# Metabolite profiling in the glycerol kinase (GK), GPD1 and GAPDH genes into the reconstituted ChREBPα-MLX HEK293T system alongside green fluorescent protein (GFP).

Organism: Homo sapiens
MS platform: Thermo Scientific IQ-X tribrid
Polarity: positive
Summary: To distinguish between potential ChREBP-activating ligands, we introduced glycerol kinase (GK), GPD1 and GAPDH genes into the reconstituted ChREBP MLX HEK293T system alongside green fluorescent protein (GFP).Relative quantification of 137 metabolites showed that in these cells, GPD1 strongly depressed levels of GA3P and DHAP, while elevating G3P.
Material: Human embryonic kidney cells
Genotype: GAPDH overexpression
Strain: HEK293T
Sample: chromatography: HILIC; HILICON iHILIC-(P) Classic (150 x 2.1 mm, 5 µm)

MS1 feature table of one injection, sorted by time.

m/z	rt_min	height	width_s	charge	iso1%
148.023	2.47	1.6e5	16	-	-
300.093	2.50	3.7e5	23	-	-
123.059	2.50	3.2e5	9	1	13
123.058	2.50	2.3e5	9	-	-
123.061	2.50	2.3e5	13	-	-
100.022	2.50	1.5e5	19	-	-
298.117	2.50	7.1e4	20	-	-
123.049	2.50	5.9e4	13	-	-
123.064	2.50	4.7e4	9	-	-
74.525	2.50	4.0e4	20	-	-
271.088	2.52	5.2e4	13	-	-
96.044	2.52	4.8e4	39	-	-
146.033	2.52	4.7e4	9	-	-
123.051	2.55	1.7e5	11	-	-
124.052	2.55	1.6e5	13	-	-
80.050	2.55	8.4e4	13	-	-
300.192	2.55	4.6e4	16	-	-
161.092	2.57	4.8e5	16	1	6
233.113	2.57	1.9e5	19	-	-
301.096	2.57	4.6e4	22	-	-
74.524	2.60	4.1e4	23	-	-
167.082	2.65	1.2e5	66	-	-
148.097	2.65	8.0e4	12	-	-
186.076	2.65	5.9e4	22	-	-
197.104	2.68	1.3e5	11	-	-
147.077	2.70	4.0e5	11	1	5
90.055	2.70	4.0e5	12	-	-
134.027	2.70	3.9e5	9	-	-
160.043	2.73	6.6e5	16	1	7
316.187	2.73	3.2e5	9	1	20
163.097	2.73	2.4e5	16	-	-
191.092	2.73	2.4e5	14	-	-
86.060	2.73	1.8e5	45	-	-
250.129	2.73	1.4e5	11	-	-
142.086	2.73	1.1e5	63	-	-
166.098	2.73	9.8e4	78	-	-
110.071	2.73	9.2e4	11	-	-
88.022	2.73	7.6e4	37	-	-
257.150	2.73	6.7e4	81	-	-
130.050	2.73	5.5e4	20	-	-
330.166	2.73	4.9e4	9	-	-
344.164	2.73	4.6e4	17	-	-
193.002	2.73	4.6e4	70	-	-
322.107	2.73	4.5e4	14	-	-
149.023	2.73	4.4e4	56	-	-
272.111	2.73	4.1e4	8	-	-
140.071	2.73	4.1e4	34	-	-
288.085	2.73	4.0e4	8	-	-
199.181	2.76	5.1e5	206	-	-
174.076	2.76	4.9e5	36	-	-
189.124	2.76	4.9e5	17	1	8
178.053	2.76	4.8e5	32	-	-
124.087	2.76	4.4e5	47	-	-
102.128	2.76	3.8e5	23	-	-
226.129	2.76	3.1e5	16	-	-
203.103	2.76	2.9e5	11	-	-
226.082	2.76	2.9e5	26	-	-
289.238	2.76	2.8e5	140	-	-
219.134	2.76	2.7e5	16	-	-
312.192	2.76	2.3e5	11	1	13
274.140	2.76	2.2e5	9	-	-
132.066	2.76	2.2e5	36	-	-
357.214	2.76	1.8e5	11	-	-
241.059	2.76	1.8e5	12	-	-
88.112	2.76	1.7e5	180	-	-
226.180	2.76	1.7e5	18	-	-
158.081	2.76	1.6e5	12	-	-
185.092	2.76	1.4e5	15	-	-
460.357	2.76	1.3e5	14	1	26
204.087	2.76	1.2e5	14	-	-
187.127	2.76	1.1e5	148	-	-
231.084	2.76	1.1e5	11	-	-
235.119	2.76	1.1e5	11	-	-
219.080	2.76	1.1e5	9	-	-
123.079	2.76	1.1e5	120	-	-
247.111	2.76	1.0e5	14	-	-
266.056	2.76	1.0e5	37	-	-
156.102	2.76	9.7e4	20	-	-
300.156	2.76	9.6e4	12	-	-
217.082	2.76	9.2e4	25	-	-
176.092	2.76	9.1e4	38	-	-
286.140	2.76	7.7e4	35	-	-
247.058	2.76	6.7e4	16	-	-
216.123	2.76	6.5e4	9	-	-
212.102	2.76	6.2e4	54	-	-
126.055	2.76	5.9e4	19	-	-
103.039	2.76	5.8e4	12	-	-
305.117	2.76	5.7e4	5	-	-
247.129	2.76	5.3e4	15	-	-
304.151	2.76	4.5e4	17	-	-
227.103	2.76	4.4e4	30	-	-
427.219	2.76	4.3e4	15	-	-
230.104	2.76	4.2e4	101	-	-
369.214	2.76	4.1e4	8	-	-
332.186	2.76	3.8e4	60	-	-
421.174	2.76	3.7e4	95	-	-
373.209	2.76	3.5e4	29	-	-
147.113	2.76	3.4e4	34	-	-
243.170	2.76	3.4e4	8	-	-
452.395	2.76	3.4e4	34	-	-
116.143	2.76	3.4e4	39	-	-
90.055	2.78	5.8e5	9	-	-
202.180	2.78	2.8e5	17	-	-
125.071	2.78	2.5e5	46	-	-
188.092	2.78	2.2e5	12	-	-
260.161	2.78	1.8e5	20	-	-
225.085	2.78	1.4e5	11	-	-
205.064	2.78	7.7e4	17	-	-
312.096	2.78	6.4e4	6	-	-
179.064	2.78	5.6e4	65	-	-
302.150	2.78	5.4e4	12	-	-
296.122	2.78	5.3e4	9	-	-
209.165	2.78	4.1e4	59	-	-
94.930	2.78	3.6e4	33	-	-
170.074	2.81	3.8e5	15	-	-
170.069	2.81	2.1e5	14	-	-
101.071	2.81	1.3e5	64	-	-
269.161	2.81	1.2e5	12	-	-
182.048	2.81	1.1e5	12	-	-
236.095	2.81	1.1e5	12	-	-
366.214	2.81	7.9e4	12	-	-
141.066	2.81	7.5e4	12	-	-
274.202	2.81	6.0e4	12	-	-
119.090	2.81	5.5e4	137	-	-
143.118	2.81	4.6e4	18	-	-
346.145	2.83	3.9e5	8	-	-
196.078	2.83	3.0e5	11	-	-
247.167	2.83	2.8e5	20	-	-
220.134	2.83	1.9e5	57	-	-
286.176	2.83	1.4e5	34	-	-
134.081	2.83	1.3e5	12	-	-
274.055	2.83	1.2e5	9	-	-
152.074	2.83	9.8e4	8	-	-
169.498	2.83	8.3e4	8	-	-
371.316	2.83	8.1e4	112	-	-
220.138	2.83	8.0e4	15	-	-
446.219	2.83	6.8e4	21	-	-
184.061	2.83	5.5e4	14	-	-
215.103	2.83	5.1e4	57	-	-
280.056	2.83	4.9e4	14	-	-
193.098	2.83	4.5e4	12	-	-
106.086	2.83	4.2e4	14	-	-
158.097	2.83	3.7e4	68	-	-
540.447	2.83	3.4e4	25	-	-
134.060	2.86	3.4e5	9	-	-
447.215	2.86	3.2e5	20	1	23
242.114	2.86	3.0e5	20	1	24
170.097	2.86	1.9e5	8	-	-
120.066	2.86	1.9e5	8	-	-
86.060	2.86	1.7e5	8	-	-
470.214	2.86	1.2e5	11	-	-
160.097	2.86	8.8e4	48	-	-
361.178	2.86	8.6e4	9	-	-
112.087	2.86	7.9e4	25	-	-
272.161	2.86	7.5e4	32	-	-
332.243	2.86	7.3e4	15	-	-
195.081	2.86	6.8e4	12	-	-
405.200	2.86	6.8e4	8	-	-
170.668	2.86	6.3e4	11	-	-
323.096	2.86	6.0e4	27	-	-
394.353	2.86	5.5e4	14	-	-
307.132	2.86	5.5e4	15	-	-
362.048	2.86	5.5e4	15	-	-
208.133	2.86	5.0e4	17	-	-
203.184	2.86	4.9e4	14	-	-
468.390	2.86	4.6e4	18	-	-
614.484	2.86	4.4e4	20	-	-
316.151	2.86	4.4e4	17	-	-
424.364	2.86	4.2e4	32	-	-
98.024	2.86	4.1e4	11	-	-
290.269	2.86	3.7e4	32	-	-
556.442	2.86	3.6e4	29	-	-
296.030	2.86	3.5e4	14	-	-
250.094	2.88	2.8e5	12	-	-
324.092	2.88	1.8e5	41	-	-
256.118	2.88	4.0e4	14	-	-
223.108	2.88	3.6e4	15	-	-
124.076	2.91	1.8e5	12	-	-
282.120	2.91	4.5e4	9	-	-
267.102	2.91	4.3e4	5	-	-
193.108	2.91	4.2e4	9	-	-
277.101	2.91	3.8e4	12	-	-
194.118	2.93	2.1e5	59	-	-
263.096	2.93	2.0e5	15	1	12
218.067	2.93	3.9e4	11	-	-
139.915	2.96	4.8e4	17	-	-
203.092	2.96	3.8e4	18	-	-
149.082	2.96	3.5e4	8	-	-
152.107	2.99	4.7e4	15	-	-
246.115	3.01	7.5e4	55	-	-
176.038	3.04	4.0e5	38	-	-
148.097	3.04	1.2e5	12	-	-
153.066	3.04	3.8e4	43	-	-
86.060	3.06	2.8e5	12	-	-
229.103	3.06	2.4e5	100	-	-
172.043	3.06	3.6e4	37	-	-
112.039	3.09	4.8e4	11	-	-
83.060	3.14	3.4e5	24	-	-
104.107	3.14	2.7e5	22	-	-
113.071	3.14	7.1e4	10	-	-
